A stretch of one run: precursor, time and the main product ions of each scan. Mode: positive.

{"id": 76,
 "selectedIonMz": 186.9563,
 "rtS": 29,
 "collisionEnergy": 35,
 "mzs": [97.0710, 115.0144, 125.0527, 129.1050, 143.0258, 145.9458, 163.9259],
 "intensities": [17, 31, 25, 9, 22, 100, 8]}

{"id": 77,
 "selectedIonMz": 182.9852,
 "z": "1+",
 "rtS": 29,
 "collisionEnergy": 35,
 "mzs": [138.9932, 141.9763],
 "intensities": [6, 100]}

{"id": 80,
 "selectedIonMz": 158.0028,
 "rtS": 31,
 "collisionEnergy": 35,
 "mzs": [95.0672, 97.0428, 107.0692, 115.0937, 117.0330, 118.0797, 129.0611],
 "intensities": [5, 79, 27, 13, 100, 7, 6]}

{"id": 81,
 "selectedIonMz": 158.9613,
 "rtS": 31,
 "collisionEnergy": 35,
 "mzs": [97.0602, 107.1256, 115.0081, 117.0443, 117.9941, 129.0565],
 "intensities": [100, 12, 18, 45, 9, 8]}

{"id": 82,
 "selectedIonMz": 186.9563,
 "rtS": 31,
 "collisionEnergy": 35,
 "mzs": [97.0410, 115.0129, 124.9957, 128.9755, 143.0023, 145.9855, 163.9227],
 "intensities": [17, 30, 23, 9, 21, 100, 8]}

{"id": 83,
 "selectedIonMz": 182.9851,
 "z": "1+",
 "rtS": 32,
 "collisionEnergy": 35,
 "mzs": [139.0101, 142.0085],
 "intensities": [7, 100]}

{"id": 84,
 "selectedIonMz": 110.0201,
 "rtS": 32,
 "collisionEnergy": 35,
 "mzs": [89.7175, 98.3676],
 "intensities": [100, 22]}

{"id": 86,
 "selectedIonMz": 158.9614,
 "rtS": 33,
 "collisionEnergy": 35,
 "mzs": [97.0319, 98.0372, 107.0548, 115.0222, 116.1165, 117.0013, 118.0002, 129.0383],
 "intensities": [81, 4, 25, 13, 7, 100, 8, 6]}

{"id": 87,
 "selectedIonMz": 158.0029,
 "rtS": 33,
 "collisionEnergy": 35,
 "mzs": [107.0429, 117.0425],
 "intensities": [25, 100]}

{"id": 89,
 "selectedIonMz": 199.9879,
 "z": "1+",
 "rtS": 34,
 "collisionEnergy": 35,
 "mzs": [159.0511, 176.8439],
 "intensities": [100, 3]}

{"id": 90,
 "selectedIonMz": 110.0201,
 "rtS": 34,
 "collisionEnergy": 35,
 "mzs": [66.0894, 104.8698, 105.8749, 110.0182],
 "intensities": [1, 1, 7, 100]}

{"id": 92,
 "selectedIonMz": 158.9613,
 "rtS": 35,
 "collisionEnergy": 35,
 "mzs": [97.0390, 98.0203, 107.0559, 114.9778, 116.0817, 117.0757, 118.0690, 128.9380],
 "intensities": [83, 6, 24, 14, 8, 100, 7, 7]}

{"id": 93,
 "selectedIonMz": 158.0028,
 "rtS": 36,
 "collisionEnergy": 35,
 "mzs": [107.0508, 116.9888],
 "intensities": [27, 100]}

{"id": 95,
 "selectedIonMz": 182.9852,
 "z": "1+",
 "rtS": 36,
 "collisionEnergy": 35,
 "mzs": [138.9983, 141.9960],
 "intensities": [6, 100]}

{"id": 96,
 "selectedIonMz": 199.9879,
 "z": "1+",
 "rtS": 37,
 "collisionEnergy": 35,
 "mzs": [158.9667],
 "intensities": [100]}

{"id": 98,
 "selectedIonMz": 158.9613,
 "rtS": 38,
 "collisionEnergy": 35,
 "mzs": [97.0624, 98.0419, 107.0299, 115.0488, 117.0443, 118.0284, 129.0886],
 "intensities": [87, 4, 24, 15, 100, 7, 7]}

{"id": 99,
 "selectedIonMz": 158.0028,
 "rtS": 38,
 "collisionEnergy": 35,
 "mzs": [107.0529, 117.0351],
 "intensities": [26, 100]}

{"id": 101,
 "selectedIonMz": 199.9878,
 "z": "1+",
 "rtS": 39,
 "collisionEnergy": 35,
 "mzs": [158.9469, 176.8279],
 "intensities": [100, 4]}

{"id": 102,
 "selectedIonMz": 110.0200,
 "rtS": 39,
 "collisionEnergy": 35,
 "mzs": [66.0456, 67.0833, 92.0619, 93.1070, 103.0564],
 "intensities": [17, 23, 100, 83, 41]}

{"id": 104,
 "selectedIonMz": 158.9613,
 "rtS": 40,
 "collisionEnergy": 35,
 "mzs": [97.0538, 98.1306, 107.0564, 115.0398, 117.0178, 118.1082, 128.9416],
 "intensities": [84, 3, 26, 15, 100, 8, 7]}

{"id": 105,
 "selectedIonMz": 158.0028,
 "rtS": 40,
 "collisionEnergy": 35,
 "mzs": [107.0333, 117.0689],
 "intensities": [27, 100]}

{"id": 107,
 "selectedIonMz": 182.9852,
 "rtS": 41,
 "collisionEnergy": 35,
 "mzs": [139.0751, 141.9857],
 "intensities": [5, 100]}

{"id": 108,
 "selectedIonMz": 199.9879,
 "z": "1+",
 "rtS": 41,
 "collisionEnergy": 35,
 "mzs": [158.9813, 176.9178],
 "intensities": [100, 4]}

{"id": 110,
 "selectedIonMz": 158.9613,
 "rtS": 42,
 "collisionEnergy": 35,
 "mzs": [97.0479, 98.0605, 100.9773, 107.0214, 114.9849, 117.0705, 117.9963, 128.9932],
 "intensities": [97, 4, 3, 25, 17, 100, 8, 8]}

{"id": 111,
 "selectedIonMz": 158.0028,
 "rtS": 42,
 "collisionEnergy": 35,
 "mzs": [107.0441, 117.0083],
 "intensities": [27, 100]}

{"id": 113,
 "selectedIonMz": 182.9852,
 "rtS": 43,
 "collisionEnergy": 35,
 "mzs": [139.0614, 141.9854],
 "intensities": [6, 100]}

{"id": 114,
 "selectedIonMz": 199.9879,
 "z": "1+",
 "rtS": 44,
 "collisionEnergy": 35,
 "mzs": [158.9712],
 "intensities": [100]}

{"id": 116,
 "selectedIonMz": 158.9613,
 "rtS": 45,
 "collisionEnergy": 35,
 "mzs": [97.0347, 98.0328, 101.0394, 107.0277, 115.0010, 116.1390, 117.0426, 118.0090, 128.9446],
 "intensities": [100, 5, 3, 26, 17, 7, 99, 7, 8]}

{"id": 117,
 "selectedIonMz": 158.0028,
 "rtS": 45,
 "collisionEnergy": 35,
 "mzs": [107.0083, 117.0360],
 "intensities": [27, 100]}

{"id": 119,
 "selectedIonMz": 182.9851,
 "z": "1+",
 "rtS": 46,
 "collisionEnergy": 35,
 "mzs": [139.0368, 141.9792],
 "intensities": [7, 100]}

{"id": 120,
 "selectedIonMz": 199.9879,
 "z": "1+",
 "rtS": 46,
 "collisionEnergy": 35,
 "mzs": [158.9876],
 "intensities": [100]}

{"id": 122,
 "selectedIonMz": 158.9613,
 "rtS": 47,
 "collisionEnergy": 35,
 "mzs": [97.0260, 98.0408, 107.0269, 114.1484, 115.0351, 116.1054, 117.0111, 117.9997, 129.0680],
 "intensities": [84, 4, 28, 3, 15, 9, 100, 8, 6]}

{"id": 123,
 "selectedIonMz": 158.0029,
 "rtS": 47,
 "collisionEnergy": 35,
 "mzs": [107.0447, 117.0394],
 "intensities": [26, 100]}

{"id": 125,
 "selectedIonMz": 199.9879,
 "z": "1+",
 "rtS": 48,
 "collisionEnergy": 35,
 "mzs": [158.9440, 176.8289],
 "intensities": [100, 4]}

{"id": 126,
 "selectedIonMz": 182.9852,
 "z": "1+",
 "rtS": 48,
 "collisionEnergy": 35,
 "mzs": [139.0929, 141.9411],
 "intensities": [5, 100]}

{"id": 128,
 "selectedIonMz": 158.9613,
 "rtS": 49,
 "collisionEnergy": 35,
 "mzs": [97.0337, 98.0351, 107.0126, 115.0261, 116.0499, 117.0602, 118.0199, 128.9350],
 "intensities": [94, 4, 26, 18, 7, 100, 7, 8]}

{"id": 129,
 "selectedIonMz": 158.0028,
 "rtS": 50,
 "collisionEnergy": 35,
 "mzs": [107.0830, 116.9893],
 "intensities": [27, 100]}

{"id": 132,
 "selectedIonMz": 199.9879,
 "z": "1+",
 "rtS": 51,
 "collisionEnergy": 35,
 "mzs": [158.9378, 177.0568],
 "intensities": [100, 3]}

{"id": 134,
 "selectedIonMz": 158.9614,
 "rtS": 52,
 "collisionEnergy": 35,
 "mzs": [97.0507, 98.0347, 100.9501, 107.0070, 115.0050, 117.0503, 118.0025, 128.9940],
 "intensities": [100, 4, 3, 26, 16, 99, 8, 8]}

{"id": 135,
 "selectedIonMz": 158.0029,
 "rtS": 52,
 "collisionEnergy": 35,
 "mzs": [107.0765, 117.0158],
 "intensities": [26, 100]}

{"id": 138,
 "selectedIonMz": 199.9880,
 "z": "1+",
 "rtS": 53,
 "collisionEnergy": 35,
 "mzs": [159.0017],
 "intensities": [100]}

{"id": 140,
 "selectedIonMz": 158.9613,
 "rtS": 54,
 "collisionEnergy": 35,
 "mzs": [97.0035, 98.0911, 107.0367, 115.0322, 116.0140, 116.9931, 118.0871, 129.0303],
 "intensities": [91, 4, 26, 16, 7, 100, 8, 7]}

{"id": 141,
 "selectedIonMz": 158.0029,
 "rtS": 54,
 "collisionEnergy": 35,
 "mzs": [107.0155, 117.0108],
 "intensities": [27, 100]}

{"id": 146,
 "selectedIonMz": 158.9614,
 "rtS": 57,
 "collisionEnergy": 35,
 "mzs": [97.0186, 98.0205, 100.9743, 107.0536, 115.0074, 117.0611, 118.0038, 129.0074],
 "intensities": [96, 4, 4, 29, 16, 100, 8, 8]}

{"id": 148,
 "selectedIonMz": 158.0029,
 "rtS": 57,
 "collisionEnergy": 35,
 "mzs": [107.0421, 117.0069],
 "intensities": [25, 100]}

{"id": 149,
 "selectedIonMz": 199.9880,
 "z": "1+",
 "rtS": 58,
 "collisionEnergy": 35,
 "mzs": [74.1929, 158.9704, 176.7951],
 "intensities": [5, 100, 3]}

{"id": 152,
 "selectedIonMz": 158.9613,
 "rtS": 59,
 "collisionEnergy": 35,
 "mzs": [97.0243, 98.0477, 100.9393, 107.0413, 115.0103, 116.0848, 117.0462, 118.0851, 129.0273],
 "intensities": [99, 4, 3, 25, 15, 6, 100, 7, 9]}

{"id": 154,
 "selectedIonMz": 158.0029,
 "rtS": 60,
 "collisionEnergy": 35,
 "mzs": [107.0139, 117.0187],
 "intensities": [27, 100]}

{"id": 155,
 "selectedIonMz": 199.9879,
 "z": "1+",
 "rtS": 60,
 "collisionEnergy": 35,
 "mzs": [158.9194],
 "intensities": [100]}

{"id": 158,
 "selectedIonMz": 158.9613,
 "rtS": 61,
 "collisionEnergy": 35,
 "mzs": [97.0293, 98.0590, 101.0123, 107.0229, 115.0223, 116.9703, 118.0693, 129.0146],
 "intensities": [98, 4, 3, 26, 18, 100, 9, 8]}

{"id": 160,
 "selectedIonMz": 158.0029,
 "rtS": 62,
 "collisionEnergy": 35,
 "mzs": [107.0636, 117.0239],
 "intensities": [26, 100]}

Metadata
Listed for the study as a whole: Physcomitrium patens, blank sample
Acquired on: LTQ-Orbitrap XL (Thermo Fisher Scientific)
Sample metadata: strain: Gransden; organism: Physcomitrium patens; treatment: 18O treatment; tissue: gametophore
Title: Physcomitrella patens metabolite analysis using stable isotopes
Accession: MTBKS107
